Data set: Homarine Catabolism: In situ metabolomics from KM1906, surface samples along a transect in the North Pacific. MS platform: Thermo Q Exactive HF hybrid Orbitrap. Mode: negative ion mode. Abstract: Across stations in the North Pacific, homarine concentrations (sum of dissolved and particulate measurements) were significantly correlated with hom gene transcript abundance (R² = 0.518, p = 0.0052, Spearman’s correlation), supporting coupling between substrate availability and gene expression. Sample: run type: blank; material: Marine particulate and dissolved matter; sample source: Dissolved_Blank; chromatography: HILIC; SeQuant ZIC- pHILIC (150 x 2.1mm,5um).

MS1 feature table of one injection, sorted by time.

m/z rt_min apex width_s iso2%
380.862 16.69 8.3e4 21 -
71.013 16.69 6.9e4 14 -
262.908 16.69 5.9e4 11 -
158.126 16.71 5.3e4 8 -
228.050 16.71 5.2e4 9 -
112.936 16.71 4.6e4 8 -
61.115 16.72 2.9e5 18 -
212.875 16.72 2.1e5 19 -
61.036 16.72 5.8e4 6 -
114.019 16.74 6.8e4 20 -
165.019 16.74 5.2e4 11 -
183.102 16.77 7.4e4 37 -
197.957 16.77 6.8e4 23 -
200.986 16.77 6.5e4 9 -
74.993 16.78 5.4e4 10 -
420.855 16.85 5.4e4 10 -
297.917 16.86 8.8e4 67 -
283.629 16.86 7.3e4 21 -
212.875 16.88 1.5e5 20 -
458.840 16.88 1.1e5 22 -
90.009 16.91 1.3e5 14 -
93.019 16.91 9.3e4 13 -
158.016 16.91 6.4e4 7 -
105.045 16.92 2.9e5 29 -
162.066 16.92 1.3e5 15 -
96.008 16.92 9.4e4 6 -
123.019 16.92 6.1e4 7 -
82.040 16.94 3.0e5 4 -
163.062 16.94 2.7e5 14 -
81.045 16.94 2.7e5 8 -
134.035 16.94 2.6e5 8 -
123.055 16.94 2.5e5 7 -
95.024 16.94 2.5e5 5 -
107.024 16.94 2.4e5 9 -
66.009 16.94 2.3e5 9 -
124.051 16.94 2.2e5 9 -
166.957 16.94 2.1e5 55 -
97.040 16.94 1.9e5 4 -
110.035 16.94 1.9e5 7 -
138.066 16.94 1.9e5 8 -
111.055 16.94 1.8e5 4 -
147.067 16.94 1.7e5 7 -
65.997 16.94 1.7e5 11 -
108.019 16.94 1.7e5 9 -
177.077 16.94 1.4e5 14 -
189.077 16.94 1.4e5 26 -
173.083 16.94 1.2e5 10 -
137.035 16.94 1.1e5 22 -
187.062 16.94 1.0e5 27 -
146.035 16.94 9.0e4 15 -
108.056 16.94 8.7e4 8 -
61.036 16.94 8.1e4 36 -
96.056 16.94 8.0e4 52 -
171.067 16.96 2.7e5 14 -
212.235 16.96 2.4e5 10 -
130.040 16.96 2.3e5 31 -
175.062 16.96 1.8e5 15 -
149.046 16.96 1.6e5 7 -
172.062 16.96 1.4e5 26 -
160.051 16.96 1.3e5 14 -
116.024 16.96 1.2e5 9 -
146.071 16.96 8.9e4 8 -
161.046 16.96 8.4e4 20 -
135.055 16.96 6.6e4 6 -
179.057 16.96 6.1e4 8 -
113.023 16.96 5.1e4 11 -
320.896 16.97 1.7e5 140 -
212.132 16.97 1.6e5 71 -
165.041 16.99 6.3e4 8 -
155.946 16.99 6.0e4 26 -
122.966 17.00 2.2e5 118 -
173.046 17.00 7.5e4 7 -
129.055 17.02 1.2e5 45 -
235.953 17.02 1.1e5 23 -
200.986 17.02 7.0e4 34 -
135.035 17.03 9.4e4 146 -
280.903 17.03 7.4e4 44 -
196.903 17.03 6.3e4 10 -
95.975 17.03 5.7e4 32 -
172.007 17.03 4.3e4 5 -
61.037 17.05 7.4e4 13 -
152.046 17.05 6.2e4 10 -
78.958 17.05 5.9e4 19 -
143.070 17.05 5.8e4 15 -
87.008 17.06 8.8e4 52 -
165.018 17.06 7.2e4 18 -
114.933 17.08 6.9e4 22 -
91.980 17.08 5.9e4 7 -
100.039 17.08 5.8e4 15 -
124.005 17.08 4.0e4 6 -
196.976 17.10 3.0e5 11 -
112.998 17.10 8.2e4 27 -
212.017 17.11 1.5e5 48 -
215.082 17.13 5.4e4 10 -
94.029 17.14 9.1e4 16 -
164.046 17.14 7.8e4 11 -
84.019 17.14 7.6e4 11 -
61.027 17.14 5.2e4 7 -
61.115 17.16 1.7e5 13 -
77.968 17.16 6.3e4 13 -
257.925 17.19 9.1e4 29 -
61.970 17.19 6.9e4 7 -
146.024 17.19 5.0e4 21 -
138.066 17.20 1.1e5 8 -
146.072 17.20 8.9e4 11 -
380.863 17.20 8.9e4 20 -
96.008 17.20 7.1e4 11 -
172.007 17.20 4.9e4 7 -
212.240 17.22 1.1e5 12 -
297.917 17.22 7.1e4 34 -
155.946 17.22 6.9e4 7 -
436.858 17.24 1.1e5 42 -
190.073 17.24 9.0e4 9 -
198.078 17.24 8.5e4 10 -
88.003 17.24 6.6e4 21 -
139.050 17.24 5.7e4 13 -
122.035 17.27 2.5e5 11 -
177.077 17.27 1.4e5 7 -
116.024 17.27 1.3e5 4 -
99.019 17.27 1.0e5 11 -
173.046 17.27 1.0e5 10 -
160.051 17.27 9.8e4 9 -
202.073 17.27 6.3e4 6 -
183.102 17.27 6.2e4 15 -
350.860 17.27 5.9e4 7 -
117.018 17.27 5.7e4 38 -
150.937 17.28 5.4e4 7 -
256.236 17.30 7.5e4 39 -
63.961 17.30 5.8e4 41 -
99.925 17.30 4.0e4 11 -
259.921 17.31 7.6e4 7 -
212.131 17.33 1.4e5 23 -
197.957 17.33 4.5e4 5 -
93.018 17.34 5.9e4 11 -
100.039 17.36 7.9e4 13 -
127.050 17.36 6.0e4 7 -
228.932 17.38 3.0e5 80 -
211.911 17.38 2.8e5 5 -
171.067 17.38 1.9e5 5 -
134.972 17.38 1.8e5 38 -
222.915 17.38 1.6e5 49 -
184.967 17.38 1.2e5 54 -
233.924 17.38 6.8e4 18 -
78.958 17.39 7.0e4 8 -
192.911 17.39 6.9e4 23 -
143.070 17.39 6.8e4 28 -
310.902 17.42 1.2e5 51 -
335.902 17.42 7.3e4 32 -
215.082 17.42 5.0e4 7 -
165.018 17.42 4.8e4 7 -
155.946 17.44 8.1e4 22 -
61.036 17.44 6.1e4 8 -
95.975 17.44 5.9e4 10 -
123.961 17.44 4.0e4 8 -
313.931 17.45 5.8e4 17 -
140.046 17.45 4.9e4 7 -
188.939 17.47 2.3e5 79 -
156.954 17.47 1.3e5 35 -
292.892 17.47 9.2e4 20 -
152.034 17.47 9.1e4 42 -
146.097 17.47 6.7e4 30 -
63.961 17.47 6.1e4 15 -
162.066 17.48 1.6e5 6 -
164.046 17.48 7.2e4 9 -
72.008 17.48 5.1e4 8 -
130.040 17.50 2.5e5 6 -
131.035 17.50 2.4e5 6 -
157.051 17.50 2.2e5 7 -
458.839 17.50 7.5e4 24 -
150.937 17.50 6.1e4 8 -
350.861 17.50 4.9e4 8 -
156.942 17.53 2.2e5 67 -
78.966 17.53 5.5e4 9 -
237.124 17.53 5.5e4 11 -
294.904 17.55 9.6e4 10 -
99.044 17.55 5.6e4 23 -
300.904 17.56 5.5e4 6 -
259.921 17.56 5.5e4 12 -
124.006 17.56 4.8e4 5 -
96.008 17.58 7.9e4 30 -
183.102 17.58 7.4e4 14 -
164.082 17.58 7.3e4 18 -
256.236 17.58 5.3e4 8 -
163.062 17.60 3.0e5 14 -
121.051 17.60 2.6e5 14 -
65.997 17.60 2.2e5 6 -
66.009 17.60 2.2e5 5 -
110.035 17.60 2.2e5 11 -
129.091 17.60 2.1e5 148 -
108.019 17.60 2.0e5 6 -
107.024 17.60 2.0e5 15 -
159.067 17.60 1.8e5 29 -
93.008 17.60 1.8e5 20 -
140.046 17.60 1.1e5 10 -
67.029 17.60 8.9e4 7 -
84.019 17.60 7.4e4 10 -
196.935 17.60 6.5e4 9 -
139.050 17.60 5.4e4 18 -
204.913 17.61 5.8e4 13 -
129.029 17.61 4.7e4 11 -
133.059 17.63 7.5e4 7 -
77.968 17.63 5.6e4 9 -
212.131 17.64 1.2e5 7 -
146.096 17.64 6.5e4 12 -
337.898 17.64 5.3e4 10 -
95.024 17.66 1.8e5 35 -
414.876 17.66 7.9e4 37 -
122.035 17.67 2.8e5 5 -
123.055 17.67 2.1e5 16 -
175.062 17.67 1.9e5 12 -
187.062 17.67 1.4e5 10 -
149.046 17.67 1.3e5 7 -
119.024 17.67 1.2e5 10 -
150.030 17.67 8.2e4 12 -
135.055 17.67 7.6e4 15 -
183.067 17.67 7.3e4 4 -
165.077 17.67 7.2e4 9 -
107.037 17.67 7.1e4 7 -
138.030 17.67 7.1e4 11 -
165.040 17.67 5.8e4 10 -
133.040 17.69 1.1e5 24 -
198.078 17.69 9.4e4 19 -
173.082 17.69 9.2e4 18 -
61.009 17.69 8.1e4 29 -
69.008 17.69 7.1e4 4 -
110.024 17.69 4.9e4 9 -
171.067 17.70 3.1e5 10 -
133.051 17.70 2.2e5 10 -
116.024 17.70 1.2e5 5 -
146.071 17.70 1.1e5 25 -
146.035 17.70 1.1e5 19 -
190.073 17.70 1.0e5 15 -
123.019 17.70 9.7e4 9 -
94.029 17.70 9.6e4 22 -
178.061 17.70 5.6e4 12 -
61.036 17.72 8.0e4 16 -
538.813 17.74 9.6e4 14 -
88.003 17.74 6.7e4 26 -
279.847 17.75 1.2e5 14 -
157.011 17.75 1.0e5 130 -
71.013 17.75 8.8e4 31 -
212.235 17.77 2.4e5 9 -
342.865 17.77 1.6e5 15 -
212.132 17.77 1.4e5 41 -
410.788 17.77 9.2e4 6 -
238.696 17.77 7.5e4 6 -
256.236 17.77 7.2e4 6 -
127.050 17.77 5.8e4 14 -
257.865 17.78 1.5e5 12 -
200.986 17.78 1.3e5 26 -
252.915 17.80 8.0e4 11 -
61.027 17.80 5.7e4 18 -
376.836 17.81 2.3e5 9 -
544.737 17.81 2.2e5 12 -
268.856 17.81 1.5e5 13 -
558.825 17.81 7.7e4 7 -
61.969 17.81 6.7e4 7 -
89.013 17.81 5.4e4 5 -
420.843 17.83 2.8e5 12 -
227.057 17.83 2.2e5 18 -
212.017 17.83 1.4e5 47 -
298.859 17.83 1.3e5 9 -
566.718 17.83 1.2e5 13 -
294.849 17.83 6.5e4 11 -
322.848 17.84 1.7e5 19 -
276.847 17.84 1.0e5 15 -
536.844 17.84 9.7e4 9 -
350.861 17.84 7.4e4 21 -
84.019 17.84 7.0e4 6 -
99.044 17.84 6.9e4 6 -
61.115 17.86 2.1e5 20 -
456.821 17.86 1.3e5 10 -
95.975 17.86 1.0e5 18 -
174.937 17.86 8.1e4 9 -
212.876 17.87 1.5e5 14 -
211.278 17.87 1.5e5 14 -
419.846 17.87 9.3e4 11 -
201.078 17.87 6.9e4 7 -
77.968 17.87 5.1e4 13 -
378.844 17.89 2.6e5 19 -
137.940 17.89 1.9e5 22 -
588.700 17.89 8.9e4 16 -
174.946 17.89 8.5e4 22 -
560.795 17.89 7.1e4 6 -
135.035 17.89 5.4e4 12 -
400.826 17.91 1.4e5 22 -
380.833 17.91 5.5e4 7 -
388.820 17.92 1.1e5 26 -
204.989 17.94 1.2e5 23 -
100.039 17.94 7.9e4 26 -
414.876 17.94 6.0e4 19 -
173.046 17.95 9.2e4 31 -
165.077 17.95 8.8e4 8 -
283.630 17.95 7.2e4 17 -
165.019 18.00 6.1e4 15 -
176.929 18.01 5.5e4 7 -
87.008 18.03 8.3e4 31 -
184.937 18.03 6.5e4 23 -
114.933 18.03 5.6e4 11 -
233.924 18.03 5.2e4 17 -
72.008 18.03 5.1e4 9 -
334.896 18.05 4.9e4 12 -
96.008 18.06 6.6e4 7 -
157.086 18.08 6.6e4 22 -
133.059 18.08 6.1e4 13 -
292.892 18.09 7.4e4 21 -
257.925 18.09 6.4e4 21 -
134.071 18.11 5.9e4 6 -
228.088 18.11 4.9e4 12 -
161.082 18.11 4.5e4 8 -
61.001 18.12 2.5e5 11 -
61.036 18.12 6.4e4 6 -
140.046 18.15 1.1e5 16 -
420.855 18.15 6.6e4 9 -
63.961 18.15 5.1e4 11 -
152.034 18.17 8.2e4 83 -
61.115 18.19 2.2e5 15 -
78.966 18.19 6.7e4 8 -
61.009 18.19 6.5e4 9 -
117.055 18.19 4.4e4 9 -
117.018 18.20 8.2e4 28 -
458.840 18.22 6.8e4 12 -
337.898 18.22 5.0e4 10 -
172.062 18.23 1.0e5 12 -
165.077 18.23 9.5e4 39 -
185.083 18.23 9.3e4 19 -
103.039 18.23 5.3e4 8 -
124.010 18.23 4.6e4 6 -
129.030 18.25 6.3e4 19 -
101.060 18.29 3.1e5 18 -
196.935 18.29 7.5e4 8 -
436.858 18.29 6.5e4 9 -
158.925 18.31 2.9e5 14 -
340.840 18.31 2.9e5 12 -
212.235 18.31 2.1e5 18 -
220.936 18.31 7.4e4 38 -
157.051 18.33 2.9e5 12 -
175.062 18.33 2.6e5 7 -
160.051 18.33 1.5e5 15 -
362.822 18.33 1.5e5 9 -
202.073 18.33 1.4e5 18 -
198.078 18.33 1.2e5 29 -
139.050 18.33 1.1e5 14 -
216.089 18.33 9.5e4 22 -
164.082 18.33 7.5e4 18 -
89.013 18.33 7.2e4 26 -
165.041 18.33 7.1e4 9 -
150.937 18.33 6.9e4 14 -
212.240 18.34 1.8e5 14 -
171.067 18.36 2.9e5 22 -
66.009 18.36 2.6e5 5 -
187.062 18.36 1.7e5 10 -
161.046 18.36 1.4e5 11 -
119.024 18.36 1.4e5 11 -
173.083 18.36 1.2e5 13 -
174.066 18.36 1.1e5 8 -
166.061 18.36 1.0e5 25 -
201.078 18.36 9.7e4 31 -
161.082 18.36 9.5e4 8 -
108.056 18.36 8.4e4 34 -
205.073 18.36 7.3e4 20 -
174.078 18.36 5.6e4 8 -
74.993 18.36 5.4e4 6 -
149.054 18.36 4.6e4 8 -
189.078 18.37 2.0e5 16 -
108.019 18.37 2.0e5 8 -
94.003 18.37 7.0e4 10 -
104.024 18.37 7.0e4 5 -
129.091 18.40 1.9e5 67 -
110.024 18.40 6.4e4 5 -
297.918 18.42 6.4e4 31 -
235.121 18.42 5.9e4 8 -
212.018 18.44 1.4e5 44 -
127.050 18.44 9.3e4 32 -
77.968 18.44 6.7e4 19 -
61.009 18.44 6.3e4 30 -
257.925 18.44 5.3e4 8 -
118.040 18.45 3.1e5 22 -
133.051 18.45 2.3e5 28 -
93.008 18.45 1.9e5 16 -
88.003 18.45 8.4e4 72 -
146.097 18.45 7.2e4 67 -
179.057 18.45 6.9e4 23 -
161.082 18.45 6.8e4 6 -
159.067 18.47 2.5e5 8 -
149.046 18.47 2.2e5 5 -
121.040 18.47 2.2e5 15 -
137.035 18.47 2.0e5 12 -
99.019 18.47 1.5e5 15 -
140.046 18.47 1.4e5 4 -
76.987 18.47 1.3e5 11 -
113.035 18.47 1.1e5 21 -
178.061 18.47 1.1e5 6 -
120.019 18.47 8.5e4 16 -
129.030 18.47 8.5e4 47 -
193.073 18.47 8.0e4 6 -
203.093 18.47 7.0e4 10 -
72.992 18.47 6.7e4 5 -
72.008 18.48 7.8e4 13 -
99.044 18.48 7.7e4 17 -
